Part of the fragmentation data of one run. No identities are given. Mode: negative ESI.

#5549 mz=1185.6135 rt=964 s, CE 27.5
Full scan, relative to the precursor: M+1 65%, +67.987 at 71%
#ProductMz, Abundance
91.9730, 143
91.9790, 89
112.9871, 1000
145.8144, 51
180.9741, 178
248.9611, 179
263.2511, 46
474.5242, 53
475.7936, 55

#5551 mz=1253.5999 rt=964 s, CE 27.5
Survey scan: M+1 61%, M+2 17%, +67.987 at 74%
#ProductMz, Abundance
87.0907, 70
91.9742, 344
112.9870, 1000
180.9740, 223
248.9618, 512
358.7911, 87
524.9462, 81
934.7010, 76
1075.5585, 116
1161.8527, 96

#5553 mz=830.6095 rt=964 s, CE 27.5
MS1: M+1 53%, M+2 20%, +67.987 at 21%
#ProductMz, Abundance
59.0135, 248
91.9717, 485
91.9779, 755
279.2320, 932
283.2415, 650
327.2331, 1000
428.7480, 242
520.3743, 336
536.3978, 252
766.9393, 263

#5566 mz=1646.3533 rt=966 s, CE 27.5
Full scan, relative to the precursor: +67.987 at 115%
#ProductMz, Abundance
161.3034, 144
306.2961, 153
349.2412, 173
372.8021, 173
510.2828, 180
552.3563, 200
584.4469, 197
617.4556, 183
785.6549, 1000
786.6610, 819

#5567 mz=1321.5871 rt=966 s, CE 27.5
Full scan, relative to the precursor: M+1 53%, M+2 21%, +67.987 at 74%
#ProductMz, Abundance
91.9722, 221
91.9784, 386
112.9870, 1000
180.9742, 268
248.9599, 574
316.9481, 129
382.0746, 140
552.9979, 131
1071.0006, 138
1179.3843, 134

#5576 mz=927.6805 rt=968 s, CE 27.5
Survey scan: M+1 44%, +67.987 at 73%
#ProductMz, Abundance
91.9765, 320
127.0026, 1000
137.0879, 274
785.6569, 360

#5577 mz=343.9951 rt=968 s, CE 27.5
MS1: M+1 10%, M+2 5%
#ProductMz, Abundance
81.9005, 279
91.9733, 427
109.0938, 286
182.0327, 358
256.0156, 686
300.0055, 1000
324.2413, 343
343.9948, 595

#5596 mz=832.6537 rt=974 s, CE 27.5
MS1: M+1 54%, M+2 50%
#ProductMz, Abundance
91.9726, 176
91.9784, 131
259.2455, 87
303.2335, 1000
350.2525, 71
448.7539, 73
528.3812, 135
546.3939, 118
563.6638, 84
614.0132, 80

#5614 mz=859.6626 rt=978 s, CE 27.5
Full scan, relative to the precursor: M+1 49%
#ProductMz, Abundance
61.9882, 1000
91.9750, 171
159.1574, 43
168.0440, 112
229.7414, 40
239.2191, 39
440.9399, 43
622.5182, 49
676.4503, 50
799.6689, 183

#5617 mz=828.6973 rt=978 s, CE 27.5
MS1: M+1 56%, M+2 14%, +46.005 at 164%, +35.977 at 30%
#ProductMz, Abundance
59.0137, 761
71.0139, 403
89.0252, 1000
91.9760, 729
101.0258, 567
113.0260, 301
119.0364, 552
422.4019, 557
666.6411, 385

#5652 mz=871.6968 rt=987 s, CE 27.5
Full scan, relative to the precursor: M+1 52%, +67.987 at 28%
#ProductMz, Abundance
65.9115, 147
68.9936, 179
84.1059, 146
91.9742, 630
132.1321, 141
168.0438, 430
182.1648, 151
447.2253, 166
517.4376, 175
811.6703, 1000

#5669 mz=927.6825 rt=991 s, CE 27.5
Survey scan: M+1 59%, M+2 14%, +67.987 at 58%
#ProductMz, Abundance
91.9770, 281
112.9872, 1000
180.9677, 62
327.2990, 62
433.3792, 62
457.3326, 131
578.1476, 77
638.4039, 79
791.5893, 85
799.6724, 184

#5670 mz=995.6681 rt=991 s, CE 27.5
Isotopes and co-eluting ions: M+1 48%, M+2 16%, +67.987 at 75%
#ProductMz, Abundance
91.9755, 380
112.9870, 1000
239.9117, 81
791.5842, 104
799.6695, 199

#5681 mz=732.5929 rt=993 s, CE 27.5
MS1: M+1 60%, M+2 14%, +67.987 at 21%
#ProductMz, Abundance
78.8997, 66
91.9771, 224
142.0313, 77
144.8483, 84
150.0511, 66
232.2711, 69
255.2333, 1000
494.3694, 98

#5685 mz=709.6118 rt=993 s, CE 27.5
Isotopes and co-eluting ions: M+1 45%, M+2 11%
#ProductMz, Abundance
61.9883, 1000
78.0304, 56
91.9775, 99
176.7856, 54
374.2351, 58
441.4518, 57

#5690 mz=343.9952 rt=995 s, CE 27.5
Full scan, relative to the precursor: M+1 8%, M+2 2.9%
#ProductMz, Abundance
91.9723, 1000
91.9782, 786
112.1310, 390
143.0426, 390
227.9837, 851
245.9962, 464
256.0170, 916
300.0048, 993
343.9955, 782

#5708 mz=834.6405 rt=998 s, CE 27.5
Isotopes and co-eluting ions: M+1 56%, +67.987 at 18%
#ProductMz, Abundance
91.9736, 625
303.2321, 1000
326.9346, 231
357.2802, 522
485.5341, 250
629.9024, 254
749.1947, 250

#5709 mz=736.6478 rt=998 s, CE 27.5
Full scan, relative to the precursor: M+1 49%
#ProductMz, Abundance
71.0164, 209
74.8897, 253
89.0252, 1000
91.9735, 791
91.9788, 327
136.9886, 248
267.1015, 270
541.4025, 309
690.5710, 325

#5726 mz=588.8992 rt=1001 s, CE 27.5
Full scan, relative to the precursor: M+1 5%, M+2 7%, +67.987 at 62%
#ProductMz, Abundance
53.8638, 253
54.3306, 284
58.3533, 299
60.7429, 298
91.9718, 379
91.9771, 1000
94.6050, 300
96.0598, 291
104.2728, 288

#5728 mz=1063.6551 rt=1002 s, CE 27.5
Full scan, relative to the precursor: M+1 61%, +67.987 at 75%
#ProductMz, Abundance
78.9852, 18
91.9755, 118
112.9872, 1000
180.9740, 52
248.9624, 27
485.7397, 18

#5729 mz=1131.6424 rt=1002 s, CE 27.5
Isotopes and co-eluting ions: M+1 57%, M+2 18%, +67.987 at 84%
#ProductMz, Abundance
91.9736, 195
112.9871, 1000
180.9740, 218
186.1648, 37
248.9620, 162
425.4493, 36
440.3055, 36
842.6179, 35

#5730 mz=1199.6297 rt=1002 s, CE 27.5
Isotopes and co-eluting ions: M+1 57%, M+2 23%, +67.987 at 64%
#ProductMz, Abundance
91.9750, 269
112.9872, 1000
180.9742, 176
248.9614, 226
309.0127, 44
318.1781, 45
681.8930, 52
822.0394, 46
890.2554, 45
1132.3883, 50

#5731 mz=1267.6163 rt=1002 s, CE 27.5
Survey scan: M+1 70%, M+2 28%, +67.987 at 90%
#ProductMz, Abundance
91.9773, 244
112.9872, 1000
127.1349, 70
151.1558, 57
152.8821, 57
180.8677, 76
180.9742, 250
248.9613, 413
393.1203, 77
596.7161, 73

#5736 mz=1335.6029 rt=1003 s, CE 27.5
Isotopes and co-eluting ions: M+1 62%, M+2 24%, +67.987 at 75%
#ProductMz, Abundance
112.9871, 1000
120.9755, 88
132.8873, 88
174.8425, 74
180.9751, 239
248.9609, 407
316.9501, 104
545.4180, 88
1159.7069, 112

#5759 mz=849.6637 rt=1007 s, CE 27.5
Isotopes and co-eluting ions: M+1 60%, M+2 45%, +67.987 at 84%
#ProductMz, Abundance
69.0637, 77
91.9728, 454
91.9791, 211
168.0441, 380
334.6815, 96
799.6697, 1000

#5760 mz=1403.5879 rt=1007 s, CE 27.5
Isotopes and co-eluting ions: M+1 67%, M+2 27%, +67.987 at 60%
#ProductMz, Abundance
112.9872, 1000
180.9740, 504
248.9612, 873
316.9474, 352
368.7975, 288
448.1688, 247
702.3997, 243
1214.5365, 287
1222.5162, 295
1286.8167, 272

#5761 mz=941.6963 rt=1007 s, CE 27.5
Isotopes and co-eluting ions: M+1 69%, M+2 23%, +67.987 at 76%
#ProductMz, Abundance
86.1004, 105
91.9755, 661
127.0028, 1000
329.1511, 117
356.0174, 117
408.1594, 160
799.6786, 162

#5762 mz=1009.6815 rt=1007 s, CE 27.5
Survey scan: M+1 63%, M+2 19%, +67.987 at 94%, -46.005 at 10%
#ProductMz, Abundance
91.9765, 1000
112.9871, 754
117.9880, 189
127.0026, 741
355.3231, 234
553.7167, 203
799.6711, 375
936.5455, 219

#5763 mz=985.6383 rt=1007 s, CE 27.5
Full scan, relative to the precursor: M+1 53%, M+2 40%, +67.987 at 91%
#ProductMz, Abundance
91.9770, 766
102.9581, 1000
199.8072, 158
466.2251, 148
734.2953, 161
799.6672, 350

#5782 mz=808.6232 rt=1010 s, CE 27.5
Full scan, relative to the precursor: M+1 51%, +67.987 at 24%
#ProductMz, Abundance
91.9739, 356
207.8936, 99
303.2330, 1000
342.1212, 91
434.2272, 91
448.6997, 94
504.3891, 98
522.3943, 183
612.6417, 103
753.1838, 106

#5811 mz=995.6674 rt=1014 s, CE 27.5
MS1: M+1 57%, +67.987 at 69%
#ProductMz, Abundance
91.9765, 86
112.9871, 1000
132.9035, 19
180.9742, 55
384.3946, 22
404.7226, 21
480.1229, 21
768.5658, 28
799.6723, 189

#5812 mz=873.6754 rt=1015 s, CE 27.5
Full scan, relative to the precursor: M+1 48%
#ProductMz, Abundance
61.9883, 1000
91.9727, 144
91.9784, 114
168.0443, 183
279.2329, 210
280.2367, 138
455.8750, 62
461.8789, 62
595.3842, 73
799.6678, 329

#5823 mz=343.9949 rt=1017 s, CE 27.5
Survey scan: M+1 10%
#ProductMz, Abundance
91.9716, 231
91.9765, 1000
300.0054, 564
343.9979, 281

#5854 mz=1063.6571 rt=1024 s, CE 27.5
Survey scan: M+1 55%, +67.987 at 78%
#ProductMz, Abundance
91.9736, 319
91.9799, 124
110.0103, 62
112.9873, 1000
145.8834, 58
180.9742, 89
219.8789, 76
595.7860, 88
936.7625, 82
1036.0428, 96

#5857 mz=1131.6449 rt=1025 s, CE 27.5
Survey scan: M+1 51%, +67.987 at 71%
#ProductMz, Abundance
91.9772, 219
112.9873, 1000
143.8791, 101
180.9737, 164
248.9608, 105
559.2067, 120

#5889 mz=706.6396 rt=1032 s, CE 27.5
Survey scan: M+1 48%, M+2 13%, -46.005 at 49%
#ProductMz, Abundance
51.9194, 376
63.9734, 375
91.9720, 891
91.9775, 793
188.0325, 422
544.8394, 460
660.6307, 1000
673.5225, 465

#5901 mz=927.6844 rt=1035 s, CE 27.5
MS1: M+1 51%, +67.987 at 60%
#ProductMz, Abundance
91.9762, 687
112.9871, 1000
402.4337, 160
428.0468, 153
799.6763, 189

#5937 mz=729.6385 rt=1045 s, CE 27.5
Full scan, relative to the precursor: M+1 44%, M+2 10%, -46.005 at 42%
#ProductMz, Abundance
51.0175, 96
57.0771, 91
61.9884, 1000
91.9733, 423
116.9605, 142
291.0291, 124
298.9951, 133
354.8856, 149
422.8256, 170
566.3585, 176

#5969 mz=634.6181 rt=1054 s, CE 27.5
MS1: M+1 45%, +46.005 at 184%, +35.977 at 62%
#ProductMz, Abundance
65.9097, 123
91.9761, 594
180.2306, 144
237.2246, 147
263.2385, 293
295.1159, 126
378.3751, 1000
392.3905, 196
431.7592, 140
634.6175, 431

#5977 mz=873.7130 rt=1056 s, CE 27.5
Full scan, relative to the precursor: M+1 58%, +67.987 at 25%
#ProductMz, Abundance
78.9595, 135
89.1113, 43
91.9746, 212
158.0279, 49
168.0442, 476
348.6798, 42
379.3050, 41
444.2358, 47
813.6859, 1000
842.8007, 47

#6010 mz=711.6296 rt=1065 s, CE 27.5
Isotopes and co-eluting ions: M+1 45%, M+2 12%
#ProductMz, Abundance
61.9883, 1000
91.9737, 675
227.0075, 184
230.2676, 181
347.7540, 202

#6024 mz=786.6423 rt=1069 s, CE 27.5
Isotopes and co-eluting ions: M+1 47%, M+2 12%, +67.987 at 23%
#ProductMz, Abundance
91.9741, 337
277.2335, 93
281.2490, 1000
309.2801, 368
337.3127, 94
504.3713, 109
522.3970, 99
569.8279, 81
607.4046, 84
654.8563, 93

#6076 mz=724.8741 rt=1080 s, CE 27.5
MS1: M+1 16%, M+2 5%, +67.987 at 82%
#ProductMz, Abundance
64.0341, 190
91.9758, 1000
112.9873, 268
118.9895, 244
266.7991, 293
664.7570, 236

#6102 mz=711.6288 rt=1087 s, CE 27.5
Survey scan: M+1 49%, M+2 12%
#ProductMz, Abundance
61.9884, 1000
91.9720, 210
91.9779, 304
100.8517, 97
150.8128, 94
199.7910, 91
245.7948, 93
577.1481, 101

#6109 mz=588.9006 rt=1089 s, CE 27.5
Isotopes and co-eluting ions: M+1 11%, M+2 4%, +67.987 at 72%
#ProductMz, Abundance
91.9766, 1000
112.9872, 964
254.2150, 382
310.0315, 323
352.1814, 312
533.2233, 374

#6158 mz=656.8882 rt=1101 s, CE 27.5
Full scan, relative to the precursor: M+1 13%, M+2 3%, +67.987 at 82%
#ProductMz, Abundance
91.9739, 1000
116.1468, 443
214.0450, 399
239.8527, 406
447.0280, 470

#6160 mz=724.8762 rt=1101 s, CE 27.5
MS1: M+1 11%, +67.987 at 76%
#ProductMz, Abundance
91.9727, 1000
91.9786, 595
103.9938, 377
496.2970, 385
685.9999, 480

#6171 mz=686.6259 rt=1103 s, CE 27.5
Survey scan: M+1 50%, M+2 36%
#ProductMz, Abundance
77.6264, 286
91.9762, 1000
99.6914, 292
99.7646, 324
131.3095, 288
138.7057, 302
169.4646, 326
196.4249, 326
392.9663, 316
601.2461, 344

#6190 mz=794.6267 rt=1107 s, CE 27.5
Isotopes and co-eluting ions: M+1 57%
#ProductMz, Abundance
91.9725, 77
91.9777, 162
110.9581, 59
134.0104, 60
163.0717, 60
218.7605, 75
219.0671, 170
485.0822, 65
764.5722, 133
779.5982, 1000

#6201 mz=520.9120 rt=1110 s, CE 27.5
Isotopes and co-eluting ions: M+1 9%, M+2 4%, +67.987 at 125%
#ProductMz, Abundance
74.9924, 315
91.9736, 1000
91.9787, 389
112.9874, 643
208.2478, 365
276.9548, 343
280.7424, 440

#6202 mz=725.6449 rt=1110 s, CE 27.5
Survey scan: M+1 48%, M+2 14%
#ProductMz, Abundance
61.9884, 1000
91.9766, 874
94.0196, 237
107.0686, 186
147.9996, 226
170.0545, 226
244.8825, 196
301.1604, 204

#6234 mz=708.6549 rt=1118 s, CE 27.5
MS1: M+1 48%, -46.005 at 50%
#ProductMz, Abundance
91.9765, 1000
146.0489, 256
406.4052, 458
497.0726, 285
529.2588, 306
609.2281, 318
662.6430, 766
702.9131, 321

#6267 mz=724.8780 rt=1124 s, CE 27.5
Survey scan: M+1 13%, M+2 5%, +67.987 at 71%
#ProductMz, Abundance
71.9868, 252
91.9740, 1000
112.9874, 312
182.8874, 245
192.2263, 257
248.9599, 283
250.1920, 330
278.1739, 291
443.8522, 267
582.0179, 291

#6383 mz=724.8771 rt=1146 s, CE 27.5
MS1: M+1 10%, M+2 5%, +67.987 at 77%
#ProductMz, Abundance
69.0984, 336
75.0038, 289
91.9719, 706
91.9774, 1000
112.9872, 928
139.0538, 337
180.9737, 393
248.9613, 392
401.7943, 359
418.6967, 379

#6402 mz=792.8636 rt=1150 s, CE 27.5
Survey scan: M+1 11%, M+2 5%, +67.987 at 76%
#ProductMz, Abundance
57.9232, 289
91.9725, 391
91.9774, 654
112.9872, 835
180.9745, 421
248.9610, 1000
269.1441, 333
438.9900, 362
571.4991, 361
779.9128, 321

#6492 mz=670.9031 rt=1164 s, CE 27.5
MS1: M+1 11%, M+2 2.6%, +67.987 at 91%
#ProductMz, Abundance
70.8759, 372
74.8286, 373
88.5555, 441
91.2208, 546
91.9753, 1000
128.5108, 390
169.9157, 475
181.6593, 461
242.7171, 437
260.4280, 726

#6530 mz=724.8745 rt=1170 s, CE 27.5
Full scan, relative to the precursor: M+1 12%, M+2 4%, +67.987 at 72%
#ProductMz, Abundance
91.9732, 1000
112.9869, 815
113.0204, 314
180.9741, 507
248.9609, 892
409.2709, 380
464.2847, 369

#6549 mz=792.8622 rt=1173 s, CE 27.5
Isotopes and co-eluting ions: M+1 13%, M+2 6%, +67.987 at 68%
#ProductMz, Abundance
62.0258, 287
91.9780, 1000
110.8556, 318
112.9871, 777
248.9605, 979
410.2780, 332
471.5109, 344
494.9498, 356
531.3683, 345

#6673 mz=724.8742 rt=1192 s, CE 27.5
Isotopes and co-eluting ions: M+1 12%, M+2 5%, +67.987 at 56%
#ProductMz, Abundance
91.9751, 1000
112.9876, 390
248.9612, 666
423.8459, 264
685.2930, 273

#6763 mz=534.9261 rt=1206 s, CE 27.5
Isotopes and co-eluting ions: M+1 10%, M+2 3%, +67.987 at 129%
#ProductMz, Abundance
72.0511, 378
91.9736, 1000
112.9873, 856
133.8513, 463
301.2044, 473
333.0931, 451

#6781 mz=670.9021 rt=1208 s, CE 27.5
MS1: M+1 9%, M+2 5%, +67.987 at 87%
#ProductMz, Abundance
91.9770, 1000
112.9875, 463
149.1768, 317
270.3057, 368
476.1862, 323

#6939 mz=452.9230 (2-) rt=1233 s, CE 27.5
#ProductMz, Abundance
89.3695, 253
91.9773, 417
112.9870, 1000
142.3018, 222
189.2583, 229
225.0933, 233
231.4399, 282
342.8184, 228
603.4485, 227
625.8717, 242

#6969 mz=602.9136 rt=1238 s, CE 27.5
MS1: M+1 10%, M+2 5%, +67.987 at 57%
#ProductMz, Abundance
60.0636, 177
91.9773, 1000
112.9878, 306
211.1872, 219
444.4724, 205
539.7029, 204

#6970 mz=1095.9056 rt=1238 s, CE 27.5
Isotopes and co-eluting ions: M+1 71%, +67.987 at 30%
#ProductMz, Abundance
78.9593, 140
91.9755, 390
124.0276, 115
168.0443, 244
255.2322, 628
281.2493, 202
516.8012, 138
753.6291, 305
779.6434, 1000
1035.8870, 817

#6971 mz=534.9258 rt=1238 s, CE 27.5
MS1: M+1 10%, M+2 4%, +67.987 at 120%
#ProductMz, Abundance
69.0571, 368
91.9742, 1000
112.9870, 581
465.4974, 451

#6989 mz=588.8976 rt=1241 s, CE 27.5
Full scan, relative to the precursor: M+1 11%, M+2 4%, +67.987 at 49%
#ProductMz, Abundance
69.8267, 220
77.2230, 229
91.9757, 1000
157.7478, 311
473.3647, 350

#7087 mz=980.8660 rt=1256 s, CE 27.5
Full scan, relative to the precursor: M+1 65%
#ProductMz, Abundance
91.9724, 806
91.9784, 621
104.0311, 333
150.9603, 341
303.2332, 1000
462.2733, 437
466.0430, 389

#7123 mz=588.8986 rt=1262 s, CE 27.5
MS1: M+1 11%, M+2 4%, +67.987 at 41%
#ProductMz, Abundance
53.8844, 265
54.0313, 298
72.6940, 278
91.9750, 1000
121.7671, 323
155.7639, 354
175.2416, 364
246.4597, 362
537.3789, 303

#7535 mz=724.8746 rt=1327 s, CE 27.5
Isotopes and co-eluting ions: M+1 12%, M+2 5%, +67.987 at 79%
#ProductMz, Abundance
71.9695, 259
81.9400, 250
90.9712, 258
91.9734, 915
93.8556, 250
112.9872, 911
248.9603, 1000
278.0314, 289
516.4501, 295

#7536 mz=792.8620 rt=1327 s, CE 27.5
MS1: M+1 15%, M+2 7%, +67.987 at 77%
#ProductMz, Abundance
91.9727, 930
91.9790, 467
112.9870, 698
180.9739, 300
248.9609, 1000
316.9489, 331
591.1696, 292
592.0115, 308

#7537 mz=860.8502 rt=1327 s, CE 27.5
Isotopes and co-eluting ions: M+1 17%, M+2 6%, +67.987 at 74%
#ProductMz, Abundance
91.9776, 557
112.9874, 1000
180.9737, 473
248.9602, 991
611.1531, 340

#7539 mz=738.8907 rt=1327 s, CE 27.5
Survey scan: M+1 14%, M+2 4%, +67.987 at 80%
#ProductMz, Abundance
91.9742, 1000
112.9870, 456
200.0593, 344
207.9123, 300
264.0262, 317
321.1911, 298
335.3264, 334
397.1392, 336
572.8076, 341
691.2718, 346

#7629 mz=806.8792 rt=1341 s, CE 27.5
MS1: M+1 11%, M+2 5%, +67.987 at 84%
#ProductMz, Abundance
91.9753, 1000
112.9871, 305
169.9819, 213
213.0325, 217
246.0539, 236
248.9613, 296
396.8879, 245

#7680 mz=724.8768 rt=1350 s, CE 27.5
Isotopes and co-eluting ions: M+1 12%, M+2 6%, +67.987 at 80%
#ProductMz, Abundance
82.8705, 283
87.0246, 228
91.9738, 1000
112.9875, 302
248.9623, 480
343.2965, 290
719.4131, 314

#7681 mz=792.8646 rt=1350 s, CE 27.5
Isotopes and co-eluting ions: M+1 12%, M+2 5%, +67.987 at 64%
#ProductMz, Abundance
55.9677, 324
65.0292, 262
91.9742, 1000
112.9875, 618
362.9602, 350

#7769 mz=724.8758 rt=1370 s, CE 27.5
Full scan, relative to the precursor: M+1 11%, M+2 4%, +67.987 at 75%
#ProductMz, Abundance
91.9732, 1000
112.9870, 800
248.9607, 562
489.6730, 466

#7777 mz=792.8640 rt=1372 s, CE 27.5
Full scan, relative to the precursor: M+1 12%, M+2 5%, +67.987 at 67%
#ProductMz, Abundance
91.9744, 1000
112.9874, 783
248.9608, 574
252.8378, 367
327.3256, 357
358.9146, 380
752.7342, 442

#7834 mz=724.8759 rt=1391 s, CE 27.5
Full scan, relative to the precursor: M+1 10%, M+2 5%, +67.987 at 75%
#ProductMz, Abundance
91.9721, 716
91.9781, 1000
112.9872, 713
125.0587, 410
248.9605, 768
556.2350, 506
631.5269, 443
635.5785, 586
648.3004, 523

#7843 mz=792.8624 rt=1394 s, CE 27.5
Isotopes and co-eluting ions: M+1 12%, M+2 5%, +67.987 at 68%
#ProductMz, Abundance
91.9734, 1000
112.9872, 871
149.0674, 373
248.9613, 927
249.7456, 355
316.9467, 423
325.2932, 359
511.1784, 376
571.5213, 394
640.4729, 395

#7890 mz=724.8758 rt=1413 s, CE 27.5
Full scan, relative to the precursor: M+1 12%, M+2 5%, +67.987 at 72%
#ProductMz, Abundance
91.9723, 907
91.9783, 1000
112.9872, 969
180.9744, 442
248.9601, 975
526.5056, 572

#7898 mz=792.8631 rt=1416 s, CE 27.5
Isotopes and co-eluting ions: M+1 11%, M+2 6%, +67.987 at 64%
#ProductMz, Abundance
56.9644, 285
91.9714, 301
91.9769, 1000
112.9871, 663
126.9954, 323
222.0725, 353
419.7311, 378
535.5775, 345
548.0396, 421

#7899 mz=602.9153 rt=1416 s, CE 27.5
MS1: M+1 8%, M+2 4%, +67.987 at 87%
#ProductMz, Abundance
91.9744, 1000
94.0695, 328
112.9870, 384
160.0093, 350

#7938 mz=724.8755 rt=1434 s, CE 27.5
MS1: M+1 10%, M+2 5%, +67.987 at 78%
#ProductMz, Abundance
91.9748, 1000
112.9872, 498
121.9258, 279
218.8195, 263
248.9616, 413
268.8778, 259
347.0967, 273
460.0332, 286
584.6398, 292
641.2723, 268

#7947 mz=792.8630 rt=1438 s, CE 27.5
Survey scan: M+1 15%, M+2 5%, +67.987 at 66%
#ProductMz, Abundance
91.9757, 1000
112.9869, 506
148.9212, 365
180.9743, 508
248.9601, 423

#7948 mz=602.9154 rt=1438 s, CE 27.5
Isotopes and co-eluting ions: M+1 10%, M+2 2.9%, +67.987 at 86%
#ProductMz, Abundance
70.9288, 255
91.9750, 1000
112.9872, 362
152.0498, 297
164.0366, 350
316.3908, 369

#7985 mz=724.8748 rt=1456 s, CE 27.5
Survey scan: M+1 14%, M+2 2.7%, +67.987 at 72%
#ProductMz, Abundance
72.8992, 234
91.9742, 1000
112.9872, 426
236.2055, 255
248.9607, 290
436.3806, 319
437.0426, 324
443.9752, 314
679.4241, 401

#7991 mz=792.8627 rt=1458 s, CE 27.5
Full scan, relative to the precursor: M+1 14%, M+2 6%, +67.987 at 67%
#ProductMz, Abundance
91.9754, 1000
112.9870, 627
138.8643, 279
248.9601, 454
316.9469, 339
392.2595, 356
418.9399, 309
482.0370, 334
672.1651, 338
753.2776, 347

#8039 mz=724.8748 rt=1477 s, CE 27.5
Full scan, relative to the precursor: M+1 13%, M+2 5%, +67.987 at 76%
#ProductMz, Abundance
91.9774, 792
112.9875, 1000
188.8079, 481
248.9610, 705
322.3996, 543
330.3317, 483
568.1158, 483

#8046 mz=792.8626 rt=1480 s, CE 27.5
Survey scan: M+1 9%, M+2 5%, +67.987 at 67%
#ProductMz, Abundance
91.9752, 1000
112.9874, 428
139.0032, 286
180.9732, 372
248.9601, 618
263.1384, 296
316.9482, 314
573.9034, 318
673.7679, 320
730.7064, 343

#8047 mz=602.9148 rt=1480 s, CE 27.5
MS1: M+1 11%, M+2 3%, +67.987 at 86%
#ProductMz, Abundance
56.9603, 282
91.9746, 1000
112.9871, 557
138.0036, 302
243.1949, 313
295.0431, 364

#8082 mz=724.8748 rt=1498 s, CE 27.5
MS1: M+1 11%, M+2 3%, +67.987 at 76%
#ProductMz, Abundance
58.0656, 233
82.1033, 273
91.9768, 1000
112.9874, 367
180.9745, 266
248.9603, 579
561.2048, 305

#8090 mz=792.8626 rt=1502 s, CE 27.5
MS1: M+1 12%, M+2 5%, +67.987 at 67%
#ProductMz, Abundance
63.0612, 258
91.9743, 1000
112.9872, 554
248.9621, 721
267.3202, 339
289.7015, 309
437.2079, 345
440.7281, 365
539.4877, 351

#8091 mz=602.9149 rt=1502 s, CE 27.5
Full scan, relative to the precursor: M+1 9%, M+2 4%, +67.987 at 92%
#ProductMz, Abundance
50.0694, 266
81.0432, 329
91.9733, 909
91.9786, 596
112.9870, 1000
183.0352, 349
376.8139, 381

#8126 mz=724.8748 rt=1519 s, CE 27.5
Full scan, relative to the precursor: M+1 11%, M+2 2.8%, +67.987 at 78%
#ProductMz, Abundance
91.9750, 1000
112.9873, 298
132.1038, 209
369.3589, 229
532.4507, 249

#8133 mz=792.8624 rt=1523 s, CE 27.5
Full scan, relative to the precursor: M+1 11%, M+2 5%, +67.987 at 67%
#ProductMz, Abundance
91.9780, 1000
102.0645, 460
112.9871, 823
139.9545, 438
248.9614, 939
249.8378, 449
336.8414, 432
385.0023, 449

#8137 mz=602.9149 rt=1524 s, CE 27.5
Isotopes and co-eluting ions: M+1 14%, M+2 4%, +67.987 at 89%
#ProductMz, Abundance
53.4972, 277
53.7010, 245
72.7764, 252
91.9760, 1000
112.9868, 667
119.4424, 304

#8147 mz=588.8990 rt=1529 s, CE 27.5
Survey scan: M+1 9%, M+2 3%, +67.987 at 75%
#ProductMz, Abundance
91.9728, 307
91.9785, 377
112.9868, 1000
180.9737, 317
248.9607, 236
273.1936, 220
290.7144, 250
359.2095, 264
380.3949, 265
486.2284, 241

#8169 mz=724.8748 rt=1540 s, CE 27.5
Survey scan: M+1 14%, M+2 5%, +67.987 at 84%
#ProductMz, Abundance
91.9772, 1000
96.0334, 342
111.0604, 327
112.9877, 507
305.8407, 365

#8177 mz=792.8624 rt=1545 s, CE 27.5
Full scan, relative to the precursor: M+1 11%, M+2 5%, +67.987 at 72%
#ProductMz, Abundance
91.9734, 1000
112.9876, 742
132.0088, 293
248.9609, 682
431.8461, 307
723.8094, 385

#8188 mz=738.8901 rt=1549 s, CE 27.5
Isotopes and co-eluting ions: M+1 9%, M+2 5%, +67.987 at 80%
#ProductMz, Abundance
67.9916, 197
91.9746, 1000
172.7913, 239
212.7816, 214

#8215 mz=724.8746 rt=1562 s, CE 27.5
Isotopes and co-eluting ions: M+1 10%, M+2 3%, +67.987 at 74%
#ProductMz, Abundance
91.9722, 732
91.9781, 1000
112.9870, 686
248.9615, 496
341.7005, 473
411.1051, 475
636.5266, 488

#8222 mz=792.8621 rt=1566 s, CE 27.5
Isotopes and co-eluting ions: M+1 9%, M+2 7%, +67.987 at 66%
#ProductMz, Abundance
91.9723, 760
91.9783, 749
112.9876, 1000
180.9749, 478
248.9608, 958
265.0836, 382
277.3167, 455
315.0256, 384
439.4802, 481
750.7811, 404

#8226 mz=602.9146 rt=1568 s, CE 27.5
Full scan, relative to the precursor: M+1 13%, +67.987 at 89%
#ProductMz, Abundance
59.9162, 222
91.9758, 1000
112.9873, 543
234.9235, 315
294.9959, 331
319.2147, 343
333.2647, 292
388.0862, 291

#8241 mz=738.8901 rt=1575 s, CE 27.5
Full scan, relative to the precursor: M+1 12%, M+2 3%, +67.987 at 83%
#ProductMz, Abundance
91.9744, 1000
112.9873, 382
125.9731, 267
269.1795, 284
280.7888, 267
454.3303, 238
476.8065, 307
664.2173, 268

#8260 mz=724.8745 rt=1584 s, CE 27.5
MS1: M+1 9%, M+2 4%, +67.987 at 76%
#ProductMz, Abundance
91.9766, 1000
106.0433, 311
112.9873, 424
148.1315, 325
153.8605, 365
194.1128, 320
248.9599, 663

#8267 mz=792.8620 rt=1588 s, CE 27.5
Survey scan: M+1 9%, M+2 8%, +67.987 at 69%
#ProductMz, Abundance
91.9737, 1000
112.9874, 539
180.9744, 312
199.2417, 283
248.9614, 465
258.0045, 286
348.3814, 255
366.7802, 289
503.3239, 260
779.6053, 318

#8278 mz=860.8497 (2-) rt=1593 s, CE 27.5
#ProductMz, Abundance
180.9739, 194
246.6610, 188
248.9606, 1000
316.9472, 667
384.9357, 248
415.0091, 216
577.0306, 198
784.9739, 238
841.5099, 243
964.7933, 216

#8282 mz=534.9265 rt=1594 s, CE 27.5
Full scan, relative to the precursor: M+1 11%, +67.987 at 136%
#ProductMz, Abundance
67.0000, 353
91.9718, 362
91.9771, 1000
112.9873, 413
158.1515, 434
164.8890, 347
234.2486, 438
340.1736, 363
508.4716, 404

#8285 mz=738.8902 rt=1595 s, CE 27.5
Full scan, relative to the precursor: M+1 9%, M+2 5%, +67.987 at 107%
#ProductMz, Abundance
91.9727, 835
91.9786, 1000
270.9285, 515
644.3124, 585

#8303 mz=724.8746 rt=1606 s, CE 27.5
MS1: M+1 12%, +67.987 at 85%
#ProductMz, Abundance
91.9750, 1000
112.9873, 443
248.9606, 319
569.1829, 269
612.9515, 259

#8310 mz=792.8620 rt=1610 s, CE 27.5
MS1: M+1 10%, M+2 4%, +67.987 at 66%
#ProductMz, Abundance
81.9547, 240
91.9772, 1000
112.9869, 647
180.9745, 275
248.9597, 489
419.4146, 327

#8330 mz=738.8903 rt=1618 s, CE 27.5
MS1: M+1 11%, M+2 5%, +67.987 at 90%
#ProductMz, Abundance
91.9764, 1000
112.9874, 293
190.1632, 252
248.9632, 314
288.9147, 301

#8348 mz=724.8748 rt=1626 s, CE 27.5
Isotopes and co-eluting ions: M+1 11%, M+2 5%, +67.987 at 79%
#ProductMz, Abundance
91.9735, 1000
112.9871, 676
180.9727, 347
224.7676, 310
248.9617, 461
269.8083, 274
429.3361, 314
607.8595, 323

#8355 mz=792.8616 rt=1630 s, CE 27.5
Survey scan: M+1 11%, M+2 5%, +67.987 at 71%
#ProductMz, Abundance
83.1004, 319
91.9499, 328
91.9727, 992
91.9789, 673
112.9871, 1000
151.0652, 336
248.9611, 781

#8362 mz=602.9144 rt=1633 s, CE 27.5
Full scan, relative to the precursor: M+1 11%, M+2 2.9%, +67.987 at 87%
#ProductMz, Abundance
75.6214, 552
91.9720, 1000
91.9775, 945
116.2738, 452
140.6729, 473
155.2369, 572
170.3605, 587
415.1558, 604

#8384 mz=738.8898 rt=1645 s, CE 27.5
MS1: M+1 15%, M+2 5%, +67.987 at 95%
#ProductMz, Abundance
78.9758, 209
84.9954, 251
91.9756, 1000
112.9871, 334
255.7288, 268
374.4056, 254
651.0533, 280

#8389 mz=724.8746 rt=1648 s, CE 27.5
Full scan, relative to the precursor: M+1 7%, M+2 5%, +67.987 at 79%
#ProductMz, Abundance
56.0110, 241
91.9762, 1000
110.0585, 257
112.9870, 353
245.2989, 304
248.9587, 410

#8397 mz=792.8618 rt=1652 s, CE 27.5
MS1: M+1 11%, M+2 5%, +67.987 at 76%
#ProductMz, Abundance
91.9722, 958
91.9781, 1000
112.9871, 956
132.8331, 530
210.2074, 588
248.9601, 911
316.9453, 583
402.0602, 542
474.9081, 549
663.8639, 527

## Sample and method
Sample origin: Mus musculus
Mass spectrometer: Thermo Q Exactive Orbitrap
Treatment: vehicle
Medium: control diet
Material: blood plasma
Sample: diet: ctrl; chromatography: Reversed phase; Thermo Acclaim C30 (150 x 2.1mm,3um); sample source: Plasma
Data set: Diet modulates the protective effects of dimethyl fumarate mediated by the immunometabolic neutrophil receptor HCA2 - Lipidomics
